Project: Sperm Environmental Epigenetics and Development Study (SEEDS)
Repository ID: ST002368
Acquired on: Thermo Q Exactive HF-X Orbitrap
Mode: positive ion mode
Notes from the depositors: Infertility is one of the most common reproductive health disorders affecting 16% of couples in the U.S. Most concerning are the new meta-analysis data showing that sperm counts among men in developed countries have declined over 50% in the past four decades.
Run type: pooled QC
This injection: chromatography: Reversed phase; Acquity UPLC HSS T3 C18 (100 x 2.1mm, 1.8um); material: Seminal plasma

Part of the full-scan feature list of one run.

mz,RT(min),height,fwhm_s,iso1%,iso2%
435.306,16.68,3.2e6,4,-,-
123.117,16.68,2.2e6,4,-,-
81.070,16.68,2.2e6,4,-,-
156.100,16.68,2.0e6,6,-,-
137.133,16.68,1.4e6,7,-,-
461.240,16.70,1.3e7,4,-,-
416.232,16.70,1.8e6,7,-,-
669.546,16.70,1.1e6,9,-,-
824.653,16.70,1.1e6,7,-,-
691.528,16.75,1.3e7,12,47,12
122.985,16.75,4.2e6,26,-,-
139.073,16.78,2.7e7,13,-,-
199.011,16.80,2.7e7,14,-,-
149.023,16.85,1.1e7,5,-,-
391.284,16.88,1.9e7,5,-,-
163.039,16.88,1.7e7,5,-,-
813.685,16.88,5.6e6,17,-,-
835.667,16.88,1.9e6,9,59,-
435.306,16.88,1.7e6,9,45,-
435.805,16.88,1.7e6,11,46,-
166.981,16.88,1.1e6,31,-,-
434.305,16.88,9.4e5,11,56,-
122.975,16.91,2.8e7,14,-,-
393.297,16.91,1.7e7,9,-,-
101.096,16.96,2.7e7,21,-,-
139.073,16.96,2.1e7,55,-,-
192.008,16.96,2.0e7,34,-,-
166.981,16.96,1.6e6,21,-,-
151.005,16.99,1.8e7,25,-,-
153.006,16.99,1.7e7,11,-,-
167.978,16.99,1.1e6,27,-,-
83.060,17.01,2.4e7,53,-,-
108.081,17.01,1.4e7,22,-,-
339.289,17.01,2.4e6,8,-,-
850.669,17.01,1.9e6,11,51,-
427.282,17.01,1.0e6,8,-,-
645.546,17.04,5.3e6,6,53,-
627.535,17.04,4.2e6,6,49,-
662.572,17.04,3.4e6,10,42,-
74.168,17.04,2.3e6,10,-,-
342.308,17.04,2.2e6,8,-,-
287.237,17.04,1.3e6,6,-,-
361.273,17.04,1.1e6,8,-,-
74.279,17.04,9.7e5,8,-,-
313.162,17.04,9.7e5,59,-,-
827.701,17.07,2.4e6,6,50,-
789.685,17.07,1.5e6,6,-,-
157.084,17.09,1.8e7,24,-,-
153.006,17.09,1.8e7,9,-,-
605.512,17.12,3.3e6,5,-,-
823.667,17.17,2.1e6,8,-,-
192.008,17.20,2.8e7,14,-,-
801.685,17.20,1.7e7,8,48,13
603.535,17.20,1.2e7,6,42,-
341.305,17.20,1.1e7,6,21,-
337.273,17.20,6.4e6,8,25,-
638.572,17.20,4.8e6,8,44,-
168.986,17.20,4.3e6,33,-,-
71.501,17.20,3.0e6,9,-,-
184.073,17.20,1.3e6,16,-,-
71.613,17.20,1.2e6,6,-,-
71.502,17.20,1.2e6,6,-,-
419.315,17.22,1.3e7,9,26,-
167.988,17.22,6.7e6,35,-,-
815.701,17.22,2.4e6,8,46,-
621.546,17.22,1.2e6,6,-,-
859.607,17.25,2.1e6,8,57,-
123.993,17.27,1.1e7,35,-,-
181.050,17.27,3.4e6,14,-,-
166.981,17.27,1.9e6,35,-,-
521.241,17.27,1.0e6,9,-,-
104.107,17.30,2.3e7,42,-,-
74.096,17.30,1.7e7,52,-,-
149.023,17.30,5.2e6,14,-,-
163.039,17.30,4.1e6,12,-,-
145.134,17.30,1.6e6,65,-,-
441.238,17.30,1.0e6,25,-,-
693.543,17.33,7.9e6,8,46,-
455.313,17.35,5.8e6,9,31,-
470.220,17.35,2.9e6,5,-,-
153.006,17.40,2.3e7,20,-,-
134.959,17.40,1.9e7,42,-,-
569.454,17.40,2.0e6,6,-,-
166.982,17.46,2.1e6,10,-,-
834.681,17.46,1.4e6,6,-,-
631.528,17.48,1.5e6,8,40,-
157.084,17.51,2.0e7,14,-,-
123.993,17.54,1.2e7,17,-,-
644.596,17.54,3.0e6,8,45,-
150.970,17.59,1.1e6,22,-,-
469.329,17.62,1.8e7,6,30,-
553.460,17.62,1.2e6,27,43,-
693.543,17.67,3.4e6,10,48,-
447.345,17.70,2.6e6,14,35,-
669.543,17.72,1.6e7,10,49,11
670.611,17.75,1.8e6,8,51,-
168.986,17.77,4.6e6,33,-,-
167.988,17.80,7.2e6,8,-,-
379.250,17.85,3.5e6,9,-,-
184.073,17.88,5.2e6,6,-,-
150.970,17.91,1.1e6,11,-,-
579.535,17.93,2.6e7,6,41,9
313.274,17.93,1.6e7,8,20,-
341.305,17.93,1.5e7,8,19,-
614.572,17.93,4.8e6,8,50,-
635.502,17.93,9.3e5,8,-,-
815.701,17.96,1.9e7,9,53,14
168.986,17.96,4.7e6,12,-,-
837.683,17.96,2.3e6,9,50,-
669.544,18.04,1.5e6,8,-,-
153.006,18.06,2.6e7,32,-,-
123.993,18.06,1.4e7,33,-,-
806.570,18.09,3.6e6,6,-,-
129.030,18.20,2.7e7,13,-,-
560.502,18.20,2.5e7,5,-,-
758.570,18.20,1.2e7,6,40,-
167.988,18.20,8.4e6,19,-,-
166.981,18.20,2.1e6,38,-,-
605.551,18.27,5.6e6,8,43,-
341.305,18.27,3.9e6,8,27,-
339.289,18.27,3.3e6,8,-,-
695.559,18.27,2.6e6,8,41,-
640.588,18.27,2.3e6,8,41,-
71.725,18.27,1.3e6,8,-,-
153.006,18.35,2.8e7,10,-,-
123.993,18.35,1.4e7,35,-,-
129.030,18.38,2.6e7,11,-,-
784.586,18.38,3.1e6,10,61,-
806.568,18.38,2.3e6,8,-,-
150.970,18.38,1.2e6,35,-,-
173.029,18.41,2.2e7,136,-,-
731.607,18.41,7.1e6,8,45,-
792.591,18.43,1.2e7,5,-,-
814.573,18.46,9.8e6,6,-,-
675.605,18.46,3.8e6,5,-,-
658.611,18.46,2.7e6,10,41,-
750.544,18.49,2.0e7,5,47,-
553.460,18.49,2.6e6,8,-,-
91.054,18.49,1.5e6,11,-,-
353.266,18.49,1.1e6,9,-,-
166.992,18.49,9.6e5,14,-,-
878.701,18.51,3.3e6,6,-,-
153.006,18.54,2.6e7,8,-,-
129.030,18.54,2.5e7,6,-,-
760.586,18.59,1.3e7,6,44,-
782.568,18.59,7.9e6,6,-,-
478.330,18.59,2.1e6,9,-,-
585.449,18.62,5.3e6,5,-,-
168.976,18.62,1.0e6,41,-,-
167.988,18.64,8.8e6,17,-,-
134.959,18.67,2.6e7,76,-,-
157.084,18.67,2.0e7,38,-,-
153.006,18.70,2.8e7,11,-,-
150.970,18.70,1.7e6,14,-,-
726.544,18.70,1.7e6,6,-,-
671.559,18.73,2.3e6,10,49,-
167.988,18.78,1.0e7,13,-,-
569.455,18.78,4.4e6,6,-,-
633.544,18.78,2.9e6,8,40,-
168.977,18.78,9.7e5,46,-,-
786.602,18.80,2.6e6,11,61,-
151.005,18.83,2.6e7,109,-,-
778.618,18.83,5.5e6,5,-,-
167.979,18.83,1.4e6,40,-,-
123.983,18.86,1.7e7,120,-,-
168.986,18.86,5.2e6,18,-,-
588.533,18.86,4.1e6,5,-,-
647.460,18.91,1.1e6,6,-,-
151.005,18.96,2.8e7,17,-,-
159.982,18.96,2.3e7,130,-,-
702.544,18.96,5.6e6,6,-,-
849.696,18.96,1.1e6,21,-,-
166.981,19.02,2.9e6,48,-,-
168.976,19.02,1.3e6,19,-,-
167.988,19.04,1.1e7,16,-,-
168.986,19.04,5.3e6,11,-,-
663.454,19.07,1.7e7,6,45,-
759.638,19.07,1.2e7,6,50,-
150.970,19.07,1.5e6,23,-,-
708.512,19.07,1.5e6,6,-,-
408.781,19.07,1.5e6,6,-,-
184.074,19.07,1.1e6,6,-,-
781.620,19.10,3.1e6,6,55,-
408.282,19.10,1.4e6,8,-,-
132.958,19.20,2.0e7,156,-,-
133.035,19.28,2.7e7,44,-,-
123.993,19.28,1.4e7,14,-,-
672.627,19.31,6.1e6,9,42,-
632.635,19.31,9.4e5,8,-,-
788.617,19.33,1.8e6,8,-,-
785.654,19.33,9.5e5,9,-,-
